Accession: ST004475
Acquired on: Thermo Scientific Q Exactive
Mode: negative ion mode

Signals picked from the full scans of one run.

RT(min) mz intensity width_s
15.41 173.045 9.5e4 41
15.41 205.072 5.9e4 22
15.41 189.077 4.3e4 23
15.42 140.964 1.7e5 9
15.42 165.019 1.3e5 23
15.42 103.957 9.3e4 39
15.43 127.897 2.1e5 25
15.43 189.040 3.5e4 28
15.44 156.999 1.1e5 4
15.46 141.071 1.6e5 10
15.46 196.994 3.7e4 69
15.47 232.979 7.1e4 50
15.47 173.957 3.6e4 64
15.48 99.047 1.4e5 11
15.51 174.992 1.9e5 24
15.51 140.963 1.3e5 3
15.51 217.836 6.1e4 17
15.51 132.982 3.7e4 20
15.52 133.051 8.0e4 33
15.53 255.197 4.2e4 2
15.53 505.988 4.0e4 15
15.53 201.150 3.6e4 2
15.53 187.134 3.6e4 2
15.53 122.035 3.6e4 3
15.53 241.181 3.0e4 6
15.55 96.976 1.8e5 12
15.55 215.838 1.4e5 16
15.55 179.056 6.4e4 16
15.56 98.972 8.1e4 7
15.56 298.932 7.0e4 23
15.56 129.077 6.4e4 5
15.56 173.009 6.1e4 18
15.56 115.004 5.7e4 29
15.56 142.051 3.8e4 22
15.56 118.999 3.7e4 7
15.56 159.939 3.6e4 24
15.56 175.025 3.5e4 8
15.56 219.051 3.2e4 12
15.57 130.061 3.6e5 15
15.57 216.928 3.5e5 10
15.57 159.965 1.9e5 25
15.57 158.939 1.9e5 25
15.57 99.926 1.8e5 8
15.57 117.929 1.5e5 5
15.57 102.056 1.4e5 18
15.57 143.916 1.1e5 7
15.57 88.040 1.0e5 19
15.57 163.025 9.9e4 10
15.57 198.918 8.4e4 9
15.57 177.040 7.6e4 15
15.57 434.864 6.0e4 5
15.57 254.959 4.9e4 10
15.57 122.061 4.5e4 14
15.57 121.040 4.0e4 5
15.57 356.862 3.4e4 16
15.57 137.083 3.3e4 11
15.57 171.911 3.3e4 3
15.58 134.895 2.4e5 5
15.58 314.905 1.4e5 8
15.58 292.923 1.4e5 6
15.58 274.872 1.3e5 4
15.58 272.883 1.2e5 5
15.58 197.895 1.2e5 5
15.58 336.887 8.9e4 8
15.58 412.882 8.2e4 6
15.58 136.892 7.9e4 6
15.58 205.035 5.5e4 10
15.58 158.925 4.6e4 8
15.58 334.880 4.0e4 7
15.58 221.067 3.8e4 13
15.58 161.914 3.2e4 7
15.58 165.040 3.1e4 5
15.59 254.913 3.4e5 10
15.59 74.024 2.6e5 17
15.59 184.098 1.5e5 11
15.59 98.974 1.4e5 11
15.59 82.041 1.4e5 21
15.59 94.030 1.4e5 18
15.59 165.078 1.1e5 5
15.59 108.046 8.2e4 21
15.59 236.903 7.2e4 8
15.59 314.880 7.2e4 7
15.59 114.934 6.2e4 7
15.59 87.020 5.5e4 19
15.59 178.884 5.3e4 4
15.59 139.051 4.5e4 10
15.59 113.036 3.1e4 15
15.60 124.052 2.8e5 4
15.60 116.035 1.8e5 3
15.60 128.035 1.6e5 30
15.60 126.056 1.6e5 10
15.60 164.072 1.3e5 8
15.60 269.212 1.1e5 12
15.60 145.098 1.1e5 4
15.60 137.036 1.1e5 21
15.60 112.041 1.0e5 12
15.60 100.004 1.0e5 4
15.60 124.040 9.5e4 11
15.60 118.041 7.9e4 19
15.60 158.082 7.8e4 3
15.60 144.067 7.7e4 4
15.60 173.082 7.6e4 15
15.60 297.243 7.4e4 8
15.60 125.055 7.2e4 3
15.60 151.051 7.0e4 5
15.60 110.036 6.4e4 18
15.60 125.036 6.2e4 18
15.60 110.025 5.7e4 14
15.60 196.073 4.7e4 11
15.60 94.972 4.6e4 10
15.60 165.067 4.4e4 11
15.60 128.045 4.0e4 122
15.60 131.083 4.0e4 7
15.60 137.072 4.0e4 12
15.60 187.134 3.8e4 4
15.60 140.035 3.3e4 13
15.60 148.044 3.3e4 8
15.60 255.197 3.3e4 5
15.60 201.150 3.3e4 4
15.60 166.062 3.2e4 17
15.61 98.025 3.0e5 4
15.61 117.056 2.5e5 4
15.61 131.071 1.8e5 10
15.61 145.087 1.1e5 4
15.61 118.051 1.1e5 4
15.61 213.150 9.7e4 4
15.61 159.103 8.2e4 5
15.61 92.034 8.0e4 3
15.61 144.045 6.9e4 16
15.61 173.118 6.3e4 8
15.61 271.228 5.1e4 6
15.61 242.080 5.0e4 6
15.61 77.015 4.9e4 5
15.61 80.963 4.5e4 13
15.61 139.020 3.9e4 4
15.61 168.043 3.8e4 5
15.61 92.025 3.7e4 15
15.61 83.001 3.4e4 10
15.61 132.946 3.3e4 13
15.61 174.937 3.2e4 8
15.62 113.061 1.6e5 9
15.62 135.045 1.1e5 7
15.62 136.040 8.9e4 20
15.62 224.166 8.6e4 4
15.62 219.087 5.8e4 22
15.62 215.051 5.4e4 7
15.62 241.108 4.4e4 13
15.62 127.051 4.2e4 25
15.62 140.977 4.1e4 18
15.62 303.145 3.9e4 16
15.62 99.020 3.5e4 16
15.62 95.050 3.5e4 8
15.62 305.161 3.3e4 18
15.64 156.999 1.4e5 12
15.65 141.071 1.1e5 8
15.65 299.202 6.3e4 22
15.65 78.981 5.8e4 11
15.66 280.910 3.7e4 45
15.67 96.939 2.0e5 10
15.67 150.056 8.6e4 21
15.67 352.213 6.5e4 4
15.67 221.155 3.4e4 11
15.67 358.887 3.2e4 27
15.68 97.041 9.6e4 10
15.68 185.072 4.7e4 5
15.68 220.073 3.7e4 12
15.69 123.057 1.4e5 21
15.69 155.063 5.8e4 13
15.69 138.067 5.5e4 4
15.69 111.057 4.5e4 11
15.69 132.057 4.3e4 4
15.69 152.083 3.6e4 4
15.69 115.051 3.6e4 11
15.69 153.067 3.4e4 24
15.69 95.010 3.3e4 12
15.70 346.260 9.5e4 5
15.70 157.108 3.9e4 5
15.70 168.078 3.4e4 17
15.70 112.051 3.3e4 11
15.71 96.939 1.3e5 3
15.71 154.941 5.5e4 3
15.74 135.045 9.8e4 8
15.75 140.963 1.0e5 12
15.75 154.940 6.4e4 7
15.75 118.030 6.3e4 18
15.75 137.061 5.0e4 6
15.79 301.217 4.3e4 31
15.81 96.939 1.2e5 4
15.81 105.017 1.1e5 4
15.81 154.940 6.7e4 4
15.81 271.228 6.6e4 4
15.81 104.021 5.1e4 5
15.83 224.166 1.2e5 4
15.83 257.140 4.1e4 5
15.83 235.182 4.0e4 4
15.83 201.150 3.2e4 5
15.84 176.944 3.7e4 126
15.85 76.970 1.5e5 15
15.85 141.071 1.0e5 6
15.85 155.064 7.1e4 6
